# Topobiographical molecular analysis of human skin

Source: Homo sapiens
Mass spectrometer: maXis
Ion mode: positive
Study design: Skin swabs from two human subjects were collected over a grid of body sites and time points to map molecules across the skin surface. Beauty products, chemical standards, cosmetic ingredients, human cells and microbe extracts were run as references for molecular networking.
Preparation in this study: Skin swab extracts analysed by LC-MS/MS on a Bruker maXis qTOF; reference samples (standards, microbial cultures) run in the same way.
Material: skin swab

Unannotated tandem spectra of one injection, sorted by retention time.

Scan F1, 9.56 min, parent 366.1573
top (>60%): [107.0865,111.0776,135.0865,243.0897,319.2859]

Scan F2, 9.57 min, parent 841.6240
top (>60%): [838.6382,839.1364,841.6165]
high (25-60%): [173.1535,839.6359]
mid (5-25%): [115.0785,115.1117,117.0929,174.1549,214.1510,231.1952,233.1764,277.2114,543.3892,830.6271,831.1177,838.2930,839.0407]

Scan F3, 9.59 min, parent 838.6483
top (>60%): [838.6376]
mid (5-25%): [173.1542,231.1998]
low (<5%): [115.1133,117.0909,175.1310,185.1322,232.1981,233.1738,243.9339,269.7154,424.3306,752.0841,795.8187,830.1202,830.6391,833.1109,836.5575]

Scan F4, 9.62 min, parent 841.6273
top (>60%): [838.6358,839.1391,841.6155]
high (25-60%): [839.6403]
mid (5-25%): [115.1126,117.0924,173.1548,174.1553,231.1971,233.1776]
low (<5%): [159.1471,255.1600,405.3248,487.3307,715.7642,830.6196,833.0811,838.4914]

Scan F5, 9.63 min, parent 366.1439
top (>60%): [151.0977]
high (25-60%): [319.2751]

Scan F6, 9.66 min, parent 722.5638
top (>60%): [233.1809,705.4980,706.5039]
high (25-60%): [116.1119,117.0925,157.1192,173.1550,302.2093,384.2590,579.3655,714.0374,714.5405,716.5151,718.6581,719.6548,720.3069,720.6030,720.6484]

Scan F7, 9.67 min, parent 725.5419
top (>60%): [722.5517,723.0519,725.5336]
high (25-60%): [723.5568,723.5950]
mid (5-25%): [115.1114,117.0903,173.1540,175.1294,356.7863,425.3177,579.3638,705.4890,706.5078,714.0117,714.0457,717.4923,721.5667]

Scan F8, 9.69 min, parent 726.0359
top (>60%): [723.0558,723.5550]
high (25-60%): [173.1534,722.5524,723.6155,726.0360]
mid (5-25%): [99.0847,115.1101,117.0985,250.2067,324.3400,364.2950,439.3667,685.7866,706.4984,714.5364,717.0136,724.0543]

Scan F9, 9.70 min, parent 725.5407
top (>60%): [722.5521,723.0560,725.5324]
high (25-60%): [723.5542]
mid (5-25%): [115.1120,117.0897,173.1546,231.1985,233.1692,289.2336,298.7563,299.2478,309.2802,706.5043,708.5088,715.0359,722.8016,723.6063]

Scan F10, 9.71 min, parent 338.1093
top (>60%): [338.1061]
mid (5-25%): [162.9058,213.1279,225.1493]

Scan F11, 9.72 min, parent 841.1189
top (>60%): [838.6329,839.1367,841.1126]
mid (5-25%): [115.1101,117.0904,173.1519,231.1925]
low (<5%): [99.0906,174.1543,233.1734,328.2616,429.2744,447.2885,487.3252,831.6174,838.2981,839.3540,839.4432]

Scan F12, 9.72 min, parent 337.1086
top (>60%): [111.1174,152.1011,179.0716,249.1794,335.1756]
high (25-60%): [335.3051]

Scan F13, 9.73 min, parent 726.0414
top (>60%): [722.5566,723.0544,723.5587,726.0312]
high (25-60%): [117.0914,173.1528]
mid (5-25%): [115.1144,119.0936,174.1547,175.1362,232.1962,309.1474,429.2812,464.8441,706.5070,715.0504,717.8334,724.0608]

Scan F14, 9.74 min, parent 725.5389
top (>60%): [722.5516,723.0523,723.5492,725.5323]
mid (5-25%): [115.1136,117.0913,173.1511,175.1322,231.1977,579.3572,653.6124,679.4550,705.4956,714.0422,714.5649,722.3160,723.6118,723.8871]

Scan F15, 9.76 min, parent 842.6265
top (>60%): [838.6336,839.1395,841.1142]
high (25-60%): [839.6383,840.1430,842.6234]
mid (5-25%): [115.0744,116.1164,117.0923,173.1531,227.2067,231.1943,233.1752,387.2719,838.9099,839.0125,839.5308,840.6314]

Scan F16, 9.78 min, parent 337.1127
top (>60%): [184.8944,185.8933,252.8842,301.1809]

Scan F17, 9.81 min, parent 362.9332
top (>60%): [105.0339,163.0754,164.0781]
high (25-60%): [106.0360,226.9438]
mid (5-25%): [107.9685,139.9143,164.0981,165.0826,233.0664,360.2647,361.1974]

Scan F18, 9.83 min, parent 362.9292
top (>60%): [163.0743,226.9492]
high (25-60%): [105.0345,107.9712]
mid (5-25%): [123.9412,158.9612,164.0791,165.0775,295.9518,344.1582,361.2127,361.3485]

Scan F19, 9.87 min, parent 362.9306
top (>60%): [158.9646,163.0737]
high (25-60%): [105.0351,132.9897,164.0787,192.9498,307.7301,334.8542]

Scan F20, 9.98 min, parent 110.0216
top (>60%): [99.0136]
high (25-60%): [90.0080]
mid (5-25%): [89.0104,91.0068,100.0151,100.9557]
